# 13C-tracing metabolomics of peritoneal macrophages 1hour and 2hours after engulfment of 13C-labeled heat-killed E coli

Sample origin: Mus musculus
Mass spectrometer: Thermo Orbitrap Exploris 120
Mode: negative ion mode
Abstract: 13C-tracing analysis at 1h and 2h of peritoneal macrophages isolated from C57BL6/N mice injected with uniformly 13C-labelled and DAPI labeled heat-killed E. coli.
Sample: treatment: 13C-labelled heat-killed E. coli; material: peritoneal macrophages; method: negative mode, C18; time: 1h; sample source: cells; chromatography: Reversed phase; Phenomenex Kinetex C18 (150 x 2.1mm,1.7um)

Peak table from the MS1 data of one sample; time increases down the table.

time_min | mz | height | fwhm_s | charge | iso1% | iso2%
3.78 | 158.993 | 1.9e5 | 4 | - | - | -
3.78 | 156.997 | 1.7e5 | 4 | - | - | -
3.78 | 181.940 | 9.4e4 | 4 | - | - | -
3.78 | 274.786 | 8.9e4 | 2 | - | - | -
3.78 | 158.925 | 8.9e4 | 3 | - | - | -
3.78 | 99.971 | 8.1e4 | 4 | - | - | -
3.78 | 143.108 | 7.5e4 | 2 | - | - | -
3.78 | 144.977 | 7.4e4 | 4 | - | - | -
3.78 | 182.857 | 6.8e4 | 3 | - | - | -
3.78 | 376.800 | 6.5e4 | 4 | - | - | -
3.78 | 182.937 | 6.4e4 | 4 | - | - | -
3.78 | 536.756 | 6.1e4 | 3 | - | - | -
3.78 | 157.123 | 4.2e5 | 1 | - | - | -
3.78 | 416.814 | 2.6e5 | 2 | 1 | 28 | -
3.78 | 277.785 | 1.3e5 | 2 | - | - | -
3.78 | 472.798 | 1.2e5 | 4 | - | - | -
3.78 | 199.897 | 1.2e5 | 4 | - | - | -
3.78 | 174.861 | 1.1e5 | 3 | - | - | -
3.78 | 534.761 | 9.4e4 | 4 | - | - | -
3.78 | 162.889 | 8.1e4 | 3 | - | - | -
3.78 | 253.794 | 6.9e4 | 3 | - | - | -
3.78 | 158.891 | 6.2e4 | 3 | - | - | -
3.78 | 282.782 | 6.1e4 | 3 | - | - | -
3.78 | 318.858 | 5.9e4 | 3 | - | - | -
3.78 | 100.969 | 5.9e4 | 3 | - | - | -
3.78 | 155.002 | 5.2e5 | 13 | - | - | -
3.78 | 392.824 | 4.6e5 | 3 | 1 | 24 | 50
3.78 | 320.880 | 4.2e5 | 4 | 1 | 21 | -
3.78 | 436.821 | 3.5e5 | 3 | 1 | 25 | 55
3.78 | 96.976 | 3.1e5 | 4 | - | - | -
3.78 | 356.848 | 2.9e5 | 3 | - | - | -
3.78 | 358.843 | 2.4e5 | 3 | - | - | -
3.78 | 180.860 | 2.1e5 | 3 | - | - | -
3.78 | 575.104 | 2.0e5 | 4 | 1 | 29 | 57
3.78 | 390.829 | 1.9e5 | 3 | 1 | 28 | -
3.78 | 552.771 | 1.9e5 | 3 | 1 | 36 | 60
3.78 | 573.103 | 1.5e5 | 3 | - | - | -
3.78 | 177.860 | 1.3e5 | 4 | - | - | -
3.78 | 354.861 | 1.2e5 | 2 | - | - | -
3.78 | 532.765 | 1.1e5 | 3 | - | - | -
3.78 | 550.775 | 1.1e5 | 3 | 1 | 54 | -
3.78 | 237.916 | 1.0e5 | 4 | - | - | -
3.78 | 294.896 | 9.5e4 | 2 | - | - | -
3.78 | 182.862 | 9.3e4 | 3 | - | - | -
3.78 | 242.903 | 9.1e4 | 3 | - | - | -
3.78 | 161.890 | 7.5e4 | 2 | - | - | -
3.78 | 319.884 | 7.4e4 | 5 | - | - | -
3.78 | 282.787 | 7.1e4 | 2 | - | - | -
3.78 | 387.912 | 6.6e4 | 1 | - | - | -
3.78 | 177.949 | 6.3e4 | 5 | - | - | -
3.78 | 279.786 | 6.1e4 | 2 | - | - | -
3.78 | 460.820 | 5.7e4 | 4 | - | - | -
3.79 | 334.798 | 6.5e5 | 8 | 1 | 15 | 66
3.79 | 238.912 | 5.6e5 | 4 | - | - | -
3.79 | 318.885 | 4.2e5 | 4 | - | - | -
3.79 | 315.254 | 3.8e5 | 1 | 1 | 15 | -
3.79 | 258.918 | 3.6e5 | 3 | - | - | -
3.79 | 290.903 | 3.0e5 | 4 | - | - | -
3.79 | 240.907 | 2.6e5 | 4 | - | - | -
3.79 | 378.852 | 2.3e5 | 3 | 1 | 27 | 91
3.79 | 292.900 | 2.0e5 | 3 | - | - | -
3.79 | 280.785 | 1.7e5 | 2 | - | - | -
3.79 | 572.104 | 1.5e5 | 2 | - | - | -
3.79 | 376.856 | 1.5e5 | 2 | - | - | -
3.79 | 179.944 | 1.4e5 | 5 | - | - | -
3.79 | 574.104 | 1.3e5 | 2 | - | - | -
3.79 | 254.927 | 1.2e5 | 3 | - | - | -
3.79 | 569.105 | 1.1e5 | 4 | 1 | 40 | 64
3.79 | 260.914 | 1.1e5 | 3 | - | - | -
3.79 | 309.856 | 9.4e4 | 4 | - | - | -
3.79 | 300.874 | 8.3e4 | 4 | - | - | -
3.79 | 518.791 | 8.0e4 | 2 | - | - | -
3.79 | 179.860 | 8.0e4 | 4 | - | - | -
3.79 | 159.894 | 3.6e5 | 6 | - | - | -
3.79 | 156.895 | 3.1e5 | 9 | - | - | -
3.79 | 171.139 | 2.6e5 | 2 | - | - | -
3.79 | 88.988 | 2.2e5 | 5 | - | - | -
3.79 | 256.922 | 1.7e5 | 3 | - | - | -
3.79 | 312.856 | 1.3e5 | 4 | - | - | -
3.79 | 164.889 | 1.0e5 | 3 | - | - | -
3.79 | 257.819 | 9.3e4 | 4 | - | - | -
3.79 | 310.855 | 9.1e4 | 3 | - | - | -
3.79 | 306.857 | 8.9e4 | 3 | - | - | -
3.79 | 204.904 | 7.4e4 | 3 | - | - | -
3.79 | 213.880 | 7.4e4 | 4 | - | - | -
3.79 | 154.947 | 6.9e4 | 5 | - | - | -
3.79 | 516.794 | 6.1e4 | 4 | - | - | -
3.79 | 271.228 | 5.7e4 | 3 | - | - | -
3.80 | 236.916 | 5.9e5 | 4 | - | - | -
3.80 | 354.852 | 3.8e5 | 5 | 1 | 28 | -
3.80 | 164.896 | 2.0e5 | 13 | - | - | -
3.80 | 298.879 | 1.1e5 | 3 | - | - | -
3.80 | 255.822 | 8.5e4 | 5 | - | - | -
3.80 | 359.843 | 5.7e4 | 4 | - | - | -
3.80 | 96.970 | 6.4e5 | 2 | - | - | -
3.80 | 339.796 | 4.4e5 | 9 | - | - | -
3.80 | 199.805 | 4.2e5 | 3 | - | - | -
3.80 | 316.890 | 1.6e5 | 8 | - | - | -
3.80 | 239.911 | 9.2e4 | 4 | - | - | -
3.80 | 201.802 | 8.7e4 | 2 | - | - | -
3.80 | 171.911 | 6.1e4 | 5 | - | - | -
3.80 | 300.098 | 6.0e4 | 13 | - | - | -
3.81 | 274.880 | 2.0e5 | 15 | - | - | -
3.81 | 143.916 | 1.9e5 | 5 | - | - | -
3.81 | 191.020 | 9.0e4 | 7 | - | - | -
3.81 | 152.887 | 8.5e4 | 6 | - | - | -
3.81 | 185.155 | 8.1e4 | 4 | - | - | -
3.81 | 212.926 | 7.3e4 | 4 | - | - | -
3.81 | 372.862 | 7.3e4 | 6 | - | - | -
3.81 | 357.847 | 6.6e4 | 4 | - | - | -
3.81 | 269.212 | 7.7e4 | 4 | - | - | -
3.82 | 177.903 | 7.8e4 | 6 | - | - | -
3.82 | 150.890 | 2.4e5 | 6 | - | - | -
3.82 | 228.991 | 9.5e4 | 18 | - | - | -
3.82 | 118.927 | 2.2e5 | 5 | - | - | -
3.82 | 78.959 | 1.8e5 | 9 | - | - | -
3.82 | 199.170 | 1.4e5 | 3 | - | - | -
3.82 | 674.183 | 9.4e4 | 2 | 1 | 45 | -
3.82 | 464.882 | 7.5e4 | 9 | - | - | -
3.82 | 426.022 | 5.7e4 | 7 | - | - | -
3.83 | 217.854 | 3.6e5 | 9 | - | - | -
3.83 | 316.779 | 7.3e4 | 6 | - | - | -
3.83 | 151.040 | 6.1e4 | 12 | - | - | -
3.83 | 632.173 | 2.8e5 | 4 | 1 | 30 | -
3.83 | 214.859 | 1.8e5 | 9 | - | - | -
3.84 | 94.981 | 4.3e5 | 13 | - | - | -
3.84 | 161.100 | 2.3e5 | 7 | - | - | -
3.84 | 118.927 | 2.5e5 | 12 | - | - | -
3.84 | 352.856 | 1.9e5 | 7 | 1 | 27 | -
3.84 | 208.984 | 6.1e4 | 16 | - | - | -
3.85 | 137.892 | 5.7e5 | 3 | - | - | -
3.85 | 227.202 | 1.2e5 | 16 | - | - | -
3.85 | 218.852 | 8.9e4 | 7 | - | - | -
3.85 | 213.186 | 6.5e4 | 11 | - | - | -
3.85 | 196.895 | 2.1e5 | 6 | - | - | -
3.85 | 256.902 | 1.6e5 | 8 | - | - | -
3.85 | 132.923 | 1.4e5 | 6 | - | - | -
3.85 | 463.883 | 7.5e4 | 4 | - | - | -
3.86 | 292.837 | 8.8e4 | 6 | - | - | -
3.86 | 466.883 | 8.8e4 | 9 | - | - | -
3.86 | 176.936 | 1.3e5 | 8 | - | - | -
3.87 | 78.919 | 4.1e5 | 2 | - | - | -
3.87 | 65.015 | 2.8e5 | 21 | - | - | -
3.87 | 196.904 | 6.8e4 | 12 | - | - | -
3.88 | 257.847 | 7.2e4 | 9 | - | - | -
3.88 | 234.370 | 6.6e4 | 7 | - | - | -
3.89 | 154.928 | 7.0e4 | 10 | - | - | -
3.89 | 256.846 | 3.0e5 | 9 | - | - | -
3.89 | 134.897 | 2.5e5 | 1 | - | - | -
3.89 | 116.931 | 1.0e5 | 4 | - | - | -
3.90 | 92.928 | 3.5e5 | 2 | - | - | -
3.90 | 116.934 | 6.4e4 | 2 | - | - | -
3.91 | 78.919 | 4.2e5 | 12 | - | - | -
3.91 | 106.041 | 1.1e5 | 4 | - | - | -
3.91 | 132.923 | 7.7e4 | 5 | - | - | -
3.92 | 114.935 | 3.7e5 | 13 | - | - | -
3.92 | 196.869 | 7.6e4 | 9 | - | - | -
3.93 | 120.032 | 3.0e5 | 2 | - | - | -
3.93 | 134.898 | 6.7e4 | 4 | - | - | -
3.94 | 92.928 | 3.3e5 | 6 | - | - | -
3.95 | 134.897 | 1.7e5 | 2 | - | - | -
3.95 | 176.895 | 8.7e4 | 11 | - | - | -
3.95 | 156.895 | 2.7e5 | 2 | - | - | -
3.95 | 339.003 | 1.6e5 | 13 | - | - | -
3.95 | 74.962 | 7.1e4 | 15 | - | - | -
3.95 | 207.106 | 6.5e4 | 7 | - | - | -
3.96 | 272.883 | 6.4e5 | 35 | - | - | -
3.96 | 192.911 | 2.7e5 | 18 | - | - | -
3.96 | 273.883 | 1.4e5 | 22 | - | - | -
3.96 | 222.937 | 9.5e4 | 11 | - | - | -
3.96 | 262.929 | 6.3e4 | 7 | - | - | -
3.96 | 261.026 | 5.8e4 | 5 | - | - | -
3.96 | 127.001 | 6.3e5 | 3 | - | - | -
3.96 | 96.970 | 3.7e5 | 3 | - | - | -
3.96 | 99.006 | 2.5e5 | 11 | - | - | -
3.96 | 100.986 | 6.7e4 | 10 | - | - | -
3.96 | 118.970 | 9.4e4 | 8 | - | - | -
3.96 | 119.947 | 7.3e4 | 15 | - | - | -
3.97 | 246.981 | 9.9e4 | 21 | - | - | -
3.98 | 112.986 | 3.8e5 | 11 | - | - | -
3.98 | 120.032 | 3.3e5 | 4 | - | - | -
3.98 | 106.041 | 1.1e5 | 2 | - | - | -
3.98 | 181.009 | 8.1e4 | 12 | - | - | -
3.98 | 204.971 | 1.0e5 | 16 | - | - | -
3.98 | 304.940 | 6.3e4 | 9 | - | - | -
3.99 | 286.974 | 5.9e4 | 15 | - | - | -
3.99 | 84.991 | 1.1e5 | 24 | - | - | -
4.01 | 96.970 | 3.3e5 | 2 | - | - | -
4.03 | 94.981 | 2.3e5 | 3 | - | - | -
4.03 | 162.893 | 5.3e5 | 16 | - | - | -
4.04 | 135.895 | 3.3e5 | 12 | - | - | -
4.04 | 120.032 | 3.1e5 | 4 | - | - | -
4.05 | 65.015 | 1.6e5 | 12 | - | - | -
4.05 | 94.981 | 2.0e5 | 1 | - | - | -
4.06 | 121.030 | 7.1e4 | 18 | - | - | -
4.07 | 164.896 | 2.3e5 | 5 | - | - | -
4.07 | 118.927 | 1.7e5 | 3 | - | - | -
4.07 | 92.928 | 1.0e5 | 8 | - | - | -
4.07 | 96.960 | 9.6e4 | 5 | - | - | -
4.09 | 127.001 | 4.9e5 | 2 | - | - | -
